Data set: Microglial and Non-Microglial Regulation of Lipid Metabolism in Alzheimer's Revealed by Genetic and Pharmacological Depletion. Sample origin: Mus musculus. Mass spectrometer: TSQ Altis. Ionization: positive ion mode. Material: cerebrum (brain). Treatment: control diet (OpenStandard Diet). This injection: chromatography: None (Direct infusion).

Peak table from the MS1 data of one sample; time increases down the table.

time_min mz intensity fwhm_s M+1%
0.63 659.5 2.3e6 20 64
0.63 810.6 2.3e6 23 73
0.63 581.3 2.3e6 21 -
0.63 803.6 2.3e6 21 81
0.63 508.3 2.2e6 21 -
0.63 629.4 2.2e6 20 -
0.63 780.5 2.2e6 20 79
0.63 762.6 2.2e6 22 -
0.63 771.6 2.2e6 21 -
0.63 764.6 2.2e6 20 -
0.63 770.6 2.2e6 21 -
0.63 746.5 2.2e6 21 -
0.63 516.3 2.1e6 21 -
0.63 735.6 2.1e6 22 -
0.63 559.3 2.1e6 22 -
0.63 601.4 2.1e6 20 -
0.63 679.4 2.1e6 20 -
0.63 521.2 2.0e6 22 -
0.63 722.5 2.0e6 20 -
0.63 786.6 2.0e6 22 -
0.63 785.6 2.0e6 20 -
0.63 502.3 2.0e6 21 -
0.63 755.5 1.9e6 20 -
0.63 645.4 1.9e6 20 -
0.63 763.6 1.9e6 21 -
0.63 701.5 1.9e6 20 67
0.63 777.6 1.9e6 21 -
0.63 633.4 1.9e6 21 64
0.63 558.3 1.9e6 21 -
0.63 721.5 1.9e6 19 -
0.63 758.6 1.9e6 21 -
0.63 661.4 1.9e6 23 -
0.63 587.4 1.9e6 21 -
0.63 725.5 1.8e6 20 -
0.63 605.4 1.8e6 20 -
0.63 736.6 1.8e6 21 -
0.63 700.5 1.8e6 20 -
0.63 550.3 1.8e6 29 -
0.63 745.5 1.8e6 20 -
0.63 600.4 1.8e6 21 -
0.63 743.6 1.7e6 20 65
0.63 699.4 1.7e6 20 -
0.63 848.6 1.7e6 21 -
0.63 808.6 1.6e6 21 -
0.63 809.6 1.6e6 22 -
0.63 619.3 1.6e6 21 -
0.63 805.6 1.6e6 21 -
0.63 778.6 1.6e6 20 -
0.63 602.4 1.5e6 19 -
0.63 807.6 1.5e6 21 -
0.63 713.4 1.5e6 20 -
0.63 708.5 1.5e6 20 -
0.63 698.5 1.5e6 19 -
0.63 800.6 1.5e6 21 -
0.63 730.5 1.4e6 21 -
0.63 522.3 1.4e6 22 -
0.63 757.6 1.4e6 20 -
0.63 500.3 1.4e6 18 -
0.63 729.5 1.3e6 22 -
0.63 824.6 1.3e6 21 -
0.63 838.6 1.3e6 20 82
0.63 856.6 1.3e6 20 -
0.63 857.6 1.2e6 21 82
0.63 837.6 1.2e6 21 -
0.63 827.6 1.1e6 21 79
0.63 913.8 1.1e6 21 76
0.63 855.6 1.1e6 20 -
0.63 836.6 1.0e6 22 -
0.63 826.6 9.3e5 21 -
0.63 853.6 9.0e5 21 -
0.63 871.6 8.7e5 21 -
0.63 898.6 8.4e5 22 -
0.63 897.7 7.4e5 21 -
0.63 869.6 7.2e5 21 83
0.63 883.6 7.0e5 21 -
0.63 911.7 6.9e5 20 84
0.63 865.5 6.6e5 25 84
0.63 894.6 5.8e5 25 -
0.63 890.6 5.4e5 22 -
0.65 766.6 2.0e7 20 48
0.65 680.4 1.4e7 20 -
0.65 740.5 1.0e7 20 52
0.65 794.6 6.1e6 21 63
0.65 816.6 5.2e6 21 57
0.65 788.6 4.7e6 21 66
0.65 536.4 4.0e6 22 -
0.65 812.6 3.4e6 21 66
0.65 765.6 3.2e6 6 -
0.65 792.6 2.8e6 22 75
0.65 815.6 2.6e6 21 -
0.65 692.5 2.5e6 20 -
0.65 814.6 2.2e6 21 75
0.65 840.6 1.9e6 21 69
0.65 820.7 1.6e6 21 -
0.65 895.9 5.4e5 8 -
0.67 537.4 3.9e7 7 39
0.67 553.3 5.3e6 37 49
0.67 916.6 4.3e5 19 -
0.68 823.6 8.6e5 20 -
0.68 649.5 8.2e5 13 -
